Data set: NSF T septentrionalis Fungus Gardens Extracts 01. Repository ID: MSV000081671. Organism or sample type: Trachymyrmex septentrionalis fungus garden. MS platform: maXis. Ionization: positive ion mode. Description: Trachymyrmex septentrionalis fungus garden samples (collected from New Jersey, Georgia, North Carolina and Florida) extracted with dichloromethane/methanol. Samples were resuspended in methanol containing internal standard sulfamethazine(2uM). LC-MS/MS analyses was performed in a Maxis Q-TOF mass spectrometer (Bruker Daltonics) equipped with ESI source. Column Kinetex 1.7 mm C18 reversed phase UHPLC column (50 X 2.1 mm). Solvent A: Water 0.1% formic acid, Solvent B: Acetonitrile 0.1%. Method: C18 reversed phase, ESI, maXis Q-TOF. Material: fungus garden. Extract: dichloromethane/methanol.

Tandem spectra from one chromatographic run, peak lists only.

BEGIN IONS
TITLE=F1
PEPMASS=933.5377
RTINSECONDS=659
258.067 11
374.093 16
515.194 13
517.252 20
518.220 14
545.216 20
546.226 17
575.281 14
579.261 13
604.216 13
605.244 100
606.239 28
607.276 17
609.223 10
612.270 11
619.229 11
621.245 16
638.230 19
655.253 20
656.270 18
657.234 11
775.495 11
829.557 11
839.537 13
847.542 16
853.516 12
890.568 17
897.672 12
915.524 36
916.547 18
917.526 14
930.619 14
931.127 14
931.230 12
931.648 17
933.549 56
END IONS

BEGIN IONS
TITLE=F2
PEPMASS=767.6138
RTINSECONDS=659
184.090 11
217.131 9
233.222 10
250.137 19
277.132 10
278.138 100
279.140 16
289.111 8
290.143 16
293.288 9
294.136 18
295.140 8
304.121 26
305.116 9
307.230 10
312.145 9
318.134 17
322.132 43
334.210 8
335.214 26
336.163 14
340.137 9
368.207 10
397.213 8
423.333 13
424.266 18
437.338 9
442.277 18
443.279 11
481.343 10
555.423 18
589.514 11
660.363 8
764.457 11
764.549 10
764.654 9
END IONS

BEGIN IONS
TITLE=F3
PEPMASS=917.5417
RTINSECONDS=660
231.020 8
474.203 16
530.224 10
534.224 43
535.226 10
545.226 8
545.332 7
559.194 7
562.259 7
565.975 7
572.160 8
588.224 7
603.542 10
605.231 28
607.253 13
610.343 8
620.258 45
621.263 20
623.288 8
627.288 9
643.244 10
664.534 7
674.471 7
691.295 10
759.366 7
835.525 7
840.527 10
841.549 7
868.492 9
871.569 9
882.525 8
899.533 96
900.535 96
901.551 26
902.546 9
917.543 100
END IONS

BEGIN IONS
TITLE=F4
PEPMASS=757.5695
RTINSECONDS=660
192.143 2
239.052 3
283.157 3
283.209 3
296.140 2
301.129 2
317.124 2
320.220 2
344.022 2
352.963 2
353.141 3
377.320 3
386.111 3
410.246 2
423.352 2
432.229 2
443.338 2
449.264 3
505.098 2
515.332 2
515.401 2
533.315 3
535.478 3
539.442 3
596.487 2
604.280 2
645.445 12
646.443 4
646.538 2
711.973 3
715.553 3
719.432 2
724.549 2
754.581 2
755.574 4
757.570 100
END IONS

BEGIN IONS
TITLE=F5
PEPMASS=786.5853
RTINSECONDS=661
184.070 1
221.082 1
244.136 1
246.146 3
247.151 2
259.199 1
264.090 1
279.087 1
281.105 4
299.104 1
308.161 1
326.292 1
337.150 2
338.144 1
348.211 1
353.152 2
359.036 1
369.223 1
379.327 1
392.279 1
393.243 2
427.330 1
576.541 1
651.527 1
659.452 1
672.436 2
674.462 4
675.464 2
676.465 2
679.435 1
729.522 1
737.467 1
783.580 1
783.628 1
784.569 18
786.585 100
END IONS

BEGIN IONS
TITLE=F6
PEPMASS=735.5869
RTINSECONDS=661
191.192 4
207.173 4
233.131 11
257.227 10
279.136 24
297.143 10
299.239 4
330.249 5
335.265 5
367.247 4
387.247 4
391.260 100
392.270 19
393.262 4
409.269 32
410.284 5
423.362 4
433.307 4
465.339 4
477.306 4
493.400 4
497.289 6
498.293 4
511.334 4
521.397 61
522.397 17
539.409 23
558.358 4
578.473 5
593.559 4
623.452 6
624.466 14
651.528 13
652.534 8
653.514 4
735.580 29
END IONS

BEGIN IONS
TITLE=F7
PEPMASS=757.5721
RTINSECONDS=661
184.024 2
203.037 1
205.191 2
219.002 1
222.078 2
261.225 1
271.203 1
278.109 2
279.229 1
296.251 2
301.091 2
315.231 2
362.349 2
365.191 2
399.240 1
413.187 1
413.368 2
422.318 1
423.364 2
424.391 2
427.332 2
431.251 1
444.040 2
469.369 1
515.379 2
516.393 2
533.311 4
543.373 2
546.421 2
590.497 2
645.440 9
646.448 2
672.401 2
691.496 1
754.551 1
757.569 100
END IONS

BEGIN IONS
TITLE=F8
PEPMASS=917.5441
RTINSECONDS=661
182.193 18
324.292 8
495.396 8
509.405 12
519.205 13
529.221 13
534.226 45
535.227 15
537.250 8
581.256 9
590.269 8
591.263 10
592.251 8
593.273 19
594.274 8
620.253 31
622.270 9
625.255 13
640.253 11
649.279 10
650.273 8
824.542 18
839.520 23
839.567 23
840.527 15
841.534 11
867.502 14
868.494 12
881.595 8
887.657 8
899.531 87
900.550 57
901.526 20
915.560 8
915.629 9
917.548 100
END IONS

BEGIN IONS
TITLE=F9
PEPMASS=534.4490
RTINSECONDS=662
175.082 4
210.035 4
250.158 3
283.156 2
283.346 3
308.305 3
353.215 4
363.306 3
387.095 4
449.408 3
453.376 6
460.415 3
461.454 3
471.393 4
483.457 3
503.418 14
516.423 3
520.337 4
532.478 2
534.451 100
END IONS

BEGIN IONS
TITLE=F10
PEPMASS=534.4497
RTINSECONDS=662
204.994 8
239.108 6
386.002 4
435.373 7
449.247 7
453.460 5
454.409 8
460.400 6
461.421 7
462.442 7
469.967 6
471.393 34
486.426 5
497.395 6
502.431 7
503.422 33
504.220 8
513.454 6
531.366 7
532.344 8
532.422 9
532.693 4
534.450 100
END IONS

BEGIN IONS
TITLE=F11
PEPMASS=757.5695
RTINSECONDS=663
223.189 8
225.042 8
226.041 7
239.093 13
241.050 8
280.233 6
281.052 21
285.008 10
293.280 6
299.061 48
300.071 5
303.015 6
325.199 6
339.308 6
341.020 13
346.972 7
355.064 13
356.084 11
359.027 42
369.124 6
373.074 7
403.999 6
407.353 5
415.040 18
416.035 8
429.094 9
451.311 6
457.382 5
475.005 9
503.113 7
562.472 6
645.441 11
691.503 7
703.602 6
755.633 5
757.568 100
END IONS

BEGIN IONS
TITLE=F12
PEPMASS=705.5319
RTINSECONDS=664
201.003 18
223.057 16
231.179 15
281.154 16
295.201 12
299.057 20
307.205 19
321.239 13
323.183 14
331.224 12
355.070 21
356.249 13
367.241 21
389.348 17
433.302 12
476.415 13
477.360 13
525.454 13
552.327 13
581.345 18
587.041 12
593.407 16
602.439 13
604.406 13
605.474 14
607.370 13
638.500 17
642.507 14
645.519 27
648.508 15
659.465 12
677.499 13
702.674 13
703.510 100
703.557 52
705.534 45
END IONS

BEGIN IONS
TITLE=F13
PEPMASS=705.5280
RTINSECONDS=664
186.073 14
195.099 12
205.121 12
220.029 15
223.063 14
225.058 14
229.015 21
229.111 19
234.175 16
247.081 20
258.031 13
258.244 12
258.990 13
275.226 13
280.201 15
280.274 12
303.028 15
318.254 15
343.014 17
356.079 20
358.059 17
359.020 16
360.018 16
371.058 11
379.246 17
382.325 14
434.344 12
548.407 12
643.486 20
645.488 27
645.532 15
646.367 12
685.530 13
687.467 13
703.507 47
705.526 100
END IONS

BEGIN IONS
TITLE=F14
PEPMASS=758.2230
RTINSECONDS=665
217.162 6
221.086 12
223.065 8
225.044 24
227.019 6
239.097 29
241.097 6
281.050 50
282.048 11
283.049 7
285.008 7
299.061 100
300.065 35
301.059 15
303.022 6
341.020 36
342.027 4
344.981 8
345.977 8
355.070 45
356.071 21
359.028 59
360.028 16
361.026 18
362.029 5
415.037 51
417.034 12
429.090 24
430.089 20
431.099 6
460.947 5
476.010 8
503.116 14
563.078 5
693.648 4
755.540 6
END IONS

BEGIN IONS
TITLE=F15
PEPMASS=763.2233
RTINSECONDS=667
207.034 10
221.085 26
225.045 32
226.047 11
239.095 30
281.051 26
283.042 14
284.048 11
287.019 14
299.063 100
300.062 43
301.058 48
302.058 25
341.017 25
342.017 12
343.017 17
344.016 11
355.070 36
356.071 30
357.070 19
358.074 10
359.032 54
360.029 62
361.025 27
362.031 12
415.040 29
416.037 38
417.034 38
418.043 23
429.094 14
431.087 16
432.092 12
476.006 11
505.103 11
761.556 12
761.595 15
END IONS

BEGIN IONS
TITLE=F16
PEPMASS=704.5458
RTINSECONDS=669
175.123 10
188.106 10
190.123 46
210.004 14
231.188 10
244.131 10
245.114 24
258.151 13
262.187 13
281.136 13
286.144 75
287.146 17
299.062 32
304.154 45
305.159 12
322.163 100
323.171 14
325.200 25
332.152 11
350.158 86
351.165 39
388.285 11
434.290 90
435.292 16
462.284 78
463.294 14
546.414 29
574.401 10
592.431 14
593.430 16
593.474 10
639.502 10
646.520 12
702.537 14
702.593 11
704.543 46
END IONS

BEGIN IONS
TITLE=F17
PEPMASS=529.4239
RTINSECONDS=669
206.160 2
219.222 2
286.243 2
292.300 2
311.215 2
436.411 2
447.934 3
453.442 2
484.337 3
484.454 2
496.909 2
497.396 82
498.403 25
499.399 4
500.402 2
504.117 3
505.026 2
526.397 3
529.426 100
END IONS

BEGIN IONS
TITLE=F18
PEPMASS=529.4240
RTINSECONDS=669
497.398 92
497.468 2
498.400 32
499.397 3
529.420 100
END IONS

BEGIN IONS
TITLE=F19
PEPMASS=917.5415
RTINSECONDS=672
319.219 13
329.164 12
371.233 10
473.205 14
506.214 14
545.229 11
555.359 10
556.882 11
559.194 11
561.211 16
561.253 16
589.209 11
601.512 21
605.252 13
607.243 13
608.258 13
608.325 11
621.235 55
622.235 21
639.219 21
640.281 26
678.300 13
691.313 11
837.490 34
838.491 20
854.569 10
865.483 14
897.522 100
898.522 32
899.517 20
900.550 11
902.562 11
903.553 19
904.555 13
915.526 28
915.694 13
END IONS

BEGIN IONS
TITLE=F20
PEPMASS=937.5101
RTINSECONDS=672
233.177 12
277.250 12
371.116 16
403.131 13
409.327 16
419.006 14
431.194 13
434.154 13
451.254 10
507.405 13
522.367 11
572.200 19
590.267 14
599.465 12
610.273 13
642.248 13
661.225 21
661.518 10
662.241 18
670.961 10
697.262 11
712.123 10
797.530 10
829.543 11
850.564 14
877.485 10
877.594 19
890.535 10
910.201 12
910.642 17
915.525 11
916.550 18
933.664 12
935.013 12
935.532 13
937.511 100
END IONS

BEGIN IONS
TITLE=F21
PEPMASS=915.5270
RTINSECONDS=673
203.022 9
259.210 17
302.701 12
507.330 11
517.222 13
521.263 11
560.246 11
589.256 15
591.272 17
603.537 15
607.253 37
608.259 11
618.243 14
621.239 41
622.248 25
623.239 9
634.265 12
636.347 13
639.238 10
642.318 12
679.331 11
691.320 10
692.328 12
743.625 13
811.627 16
837.496 17
865.488 25
866.508 11
897.526 100
898.517 58
898.568 24
899.568 16
912.633 17
913.564 11
913.788 13
915.519 14
END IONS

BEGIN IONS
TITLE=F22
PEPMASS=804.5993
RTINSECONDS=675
198.976 15
204.046 14
221.121 10
311.243 17
361.213 8
374.206 8
431.347 7
452.365 9
453.336 8
477.176 7
481.338 10
527.232 6
527.313 9
585.054 7
591.466 8
599.316 7
608.344 7
627.422 14
644.530 6
649.490 6
651.537 13
661.529 13
662.528 7
676.577 11
692.457 7
693.497 10
735.574 7
741.591 6
743.553 8
745.500 6
745.599 8
755.529 6
784.541 8
800.590 8
801.107 11
804.595 100
END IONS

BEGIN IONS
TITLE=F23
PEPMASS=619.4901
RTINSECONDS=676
209.078 40
211.089 15
281.180 12
347.049 9
364.366 16
376.217 6
381.299 6
382.053 7
478.974 8
485.396 11
487.414 7
488.414 7
505.351 8
506.343 8
508.381 4
514.410 11
521.389 5
529.500 6
562.514 8
577.518 9
616.478 9
617.314 7
617.478 29
619.488 100
END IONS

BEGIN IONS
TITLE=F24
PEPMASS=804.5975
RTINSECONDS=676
190.923 5
229.194 10
233.134 12
277.121 6
324.114 9
479.351 9
491.367 6
493.390 6
494.200 5
511.328 6
519.355 7
546.068 7
581.484 7
597.474 8
600.362 5
613.491 7
621.407 5
648.508 5
674.795 8
691.447 5
692.474 13
692.522 6
722.585 5
742.558 14
743.447 8
743.600 5
744.588 7
747.552 5
773.570 5
800.604 6
801.058 10
801.586 8
801.690 7
802.585 12
802.817 5
804.593 100
END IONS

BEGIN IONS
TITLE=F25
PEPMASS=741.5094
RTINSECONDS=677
189.161 17
234.155 11
240.180 13
256.143 7
292.087 16
307.194 11
311.048 8
325.170 10
339.127 11
377.325 15
378.330 16
422.377 10
423.371 11
428.373 9
453.350 9
454.427 9
465.332 13
482.388 15
518.467 8
566.478 9
616.326 8
616.392 9
632.421 9
633.434 8
673.379 8
680.562 15
699.533 9
701.973 12
713.752 10
737.615 13
738.596 11
738.640 8
739.533 25
739.624 7
739.662 8
741.507 100
END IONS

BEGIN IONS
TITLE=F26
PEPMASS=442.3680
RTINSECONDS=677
313.142 7
440.425 4
442.367 100
END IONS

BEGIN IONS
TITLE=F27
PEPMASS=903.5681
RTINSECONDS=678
217.108 28
281.054 39
293.104 30
349.169 28
385.265 33
429.293 38
521.262 32
529.235 34
531.229 48
545.366 24
549.268 45
565.252 34
566.453 61
579.234 25
589.251 100
590.250 69
592.260 26
593.274 26
595.422 36
599.497 45
602.262 45
607.264 57
623.285 45
624.291 47
625.283 66
626.229 28
627.252 42
662.291 25
663.403 49
780.942 27
793.495 26
847.647 28
868.506 29
883.530 27
885.635 26
901.547 78
END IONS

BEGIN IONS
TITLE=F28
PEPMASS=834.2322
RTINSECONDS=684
221.079 22
223.062 9
224.065 8
225.040 15
239.093 27
240.087 6
268.980 8
281.052 19
283.057 10
285.008 13
287.011 8
296.102 7
299.063 22
300.062 25
326.963 14
341.013 12
342.015 7
343.017 11
355.069 100
356.071 35
356.178 7
357.075 17
358.075 9
359.027 25
359.068 9
373.078 15
375.081 14
400.980 7
415.035 18
416.040 12
417.029 8
418.996 9
419.996 6
429.078 11
429.104 8
503.098 7
END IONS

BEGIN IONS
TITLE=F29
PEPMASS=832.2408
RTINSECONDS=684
221.092 4
225.043 10
226.042 4
227.020 3
227.045 4
239.096 21
240.096 8
241.089 4
266.998 5
268.996 5
281.052 14
283.045 4
285.013 8
299.062 46
300.064 5
301.058 6
303.026 5
341.016 14
355.069 100
356.071 24
357.066 11
359.026 22
360.029 5
373.083 4
374.087 5
375.073 4
400.998 4
415.036 18
416.039 9
417.033 5
419.000 4
429.092 12
430.097 6
431.088 8
475.011 5
489.064 3
END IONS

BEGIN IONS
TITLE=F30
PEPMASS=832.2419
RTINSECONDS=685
221.085 19
222.084 4
223.071 4
225.043 11
239.097 27
240.095 6
266.997 5
268.979 3
281.051 20
282.054 4
285.011 8
286.010 4
295.101 4
299.062 45
300.065 12
301.055 7
341.019 12
344.978 9
355.072 100
356.071 38
357.072 21
358.068 4
359.028 24
373.082 9
415.031 19
416.038 9
417.035 7
419.995 4
429.089 20
430.081 6
431.087 4
475.015 5
489.058 6
503.103 4
504.109 3
505.125 3
END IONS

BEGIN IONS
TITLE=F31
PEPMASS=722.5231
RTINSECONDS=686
217.123 8
247.213 10
259.237 8
284.077 15
383.147 13
439.202 15
477.363 9
478.323 17
481.329 8
495.270 56
496.264 42
498.241 8
498.978 10
500.126 8
551.335 100
551.496 10
552.348 17
553.337 38
554.333 20
573.493 10
578.383 14
607.392 86
608.390 55
609.393 13
635.370 14
663.469 26
664.465 14
685.435 79
685.533 10
686.445 12
700.587 8
706.488 9
718.588 21
719.518 12
719.593 11
720.623 14
END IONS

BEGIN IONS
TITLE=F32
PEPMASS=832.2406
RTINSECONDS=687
221.087 13
225.043 14
239.095 33
240.094 5
241.093 4
266.999 5
281.050 19
285.011 8
286.009 4
295.100 4
299.063 52
300.062 18
301.063 6
303.019 3
341.018 8
342.022 4
344.976 6
355.070 100
356.068 47
357.067 21
358.065 4
359.029 24
360.030 7
361.024 4
373.080 7
400.986 6
415.038 24
416.042 11
417.034 9
418.995 8
420.005 4
429.089 15
430.089 7
431.092 3
489.053 7
503.106 3
END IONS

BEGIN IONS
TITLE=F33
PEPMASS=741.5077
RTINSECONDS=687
195.101 5
249.167 4
258.233 9
273.135 4
289.216 4
291.118 5
295.224 5
315.389 3
323.184 5
353.271 3
451.322 5
460.940 6
483.341 3
549.365 4
573.476 3
588.464 4
599.500 4
607.385 4
615.386 9
631.351 4
644.488 6
660.468 5
663.441 6
674.675 3
685.431 8
686.474 4
703.441 3
721.552 6
737.619 3
739.445 4
739.640 4
741.508 100
END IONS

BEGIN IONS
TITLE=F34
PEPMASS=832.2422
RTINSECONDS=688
221.084 8
225.043 10
226.048 4
239.095 40
240.098 9
241.094 4
268.977 4
281.054 15
283.053 3
285.008 6
286.009 3
295.104 3
299.062 60
300.066 8
301.060 11
303.019 3
341.017 6
342.018 5
344.975 4
355.072 100
356.072 38
357.068 16
358.069 5
359.033 19
360.028 7
361.030 3
373.083 11
400.985 7
415.035 22
416.031 10
417.038 7
418.994 6
429.090 17
430.089 5
431.093 3
489.057 5
END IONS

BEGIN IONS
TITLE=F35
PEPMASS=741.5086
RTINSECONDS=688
301.197 3
306.143 2
383.397 3
392.291 2
394.288 3
411.392 4
412.375 2
419.250 3
420.344 3
475.380 3
552.332 2
557.388 6
599.495 2
601.521 2
607.393 2
627.495 1
632.996 3
641.521 2
685.438 2
686.436 3
696.535 3
711.469 3
726.585 1
738.602 3
739.145 1
739.569 2
739.621 1
741.507 100
END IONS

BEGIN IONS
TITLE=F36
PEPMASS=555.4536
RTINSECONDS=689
225.044 5
282.058 5
283.276 5
286.005 4
311.288 3
356.072 2
410.438 5
419.453 5
490.421 4
497.455 5
502.485 3
507.958 2
511.489 5
520.471 3
537.431 5
553.414 3
553.467 3
553.568 4
555.454 100
END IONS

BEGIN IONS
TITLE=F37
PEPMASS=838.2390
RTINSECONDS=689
221.083 58
225.043 44
227.041 13
239.093 38
240.099 60
268.986 13
281.056 20
282.054 23
285.011 23
299.061 88
300.057 31
301.061 49
302.055 18
319.083 11
342.051 20
343.014 33
344.005 12
355.074 100
356.068 50
357.071 80
358.067 52
359.026 29
359.068 28
360.030 19
361.031 17
362.021 14
402.981 13
415.040 19
416.036 16
417.037 38
418.035 25
431.078 17
433.087 19
447.492 11
476.994 14
834.627 12
END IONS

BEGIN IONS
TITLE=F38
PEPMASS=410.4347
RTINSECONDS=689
299.350 8
317.117 7
326.334 9
333.178 4
367.964 6
410.433 100
END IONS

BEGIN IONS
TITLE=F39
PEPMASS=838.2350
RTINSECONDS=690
225.041 24
239.094 35
240.095 46
241.092 35
267.022 16
281.051 41
282.059 22
287.000 24
299.066 73
300.062 53
301.059 61
302.059 18
344.014 20
347.968 22
355.067 100
356.070 80
357.071 97
358.064 27
359.023 32
359.057 24
359.077 21
360.030 16
361.023 24
362.026 31
363.034 19
401.994 17
402.985 21
415.036 17
416.045 18
417.031 36
418.034 31
419.030 16
421.029 16
492.058 15
505.130 23
507.097 15
END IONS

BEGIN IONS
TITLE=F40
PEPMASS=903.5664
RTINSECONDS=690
245.103 7
275.008 5
319.219 6
321.096 5
471.091 6
474.215 5
492.249 6
537.249 20
538.251 10
563.226 15
563.306 6
565.244 17
575.267 7
581.271 7
583.721 5
589.242 9
593.283 5
607.257 31
608.286 6
623.240 13
624.271 17
625.266 100
626.060 6
626.276 26
627.263 8
662.166 7
663.312 6
799.624 6
800.556 6
871.521 5
885.576 15
886.558 14
887.549 7
901.543 19
901.602 18
903.570 54
END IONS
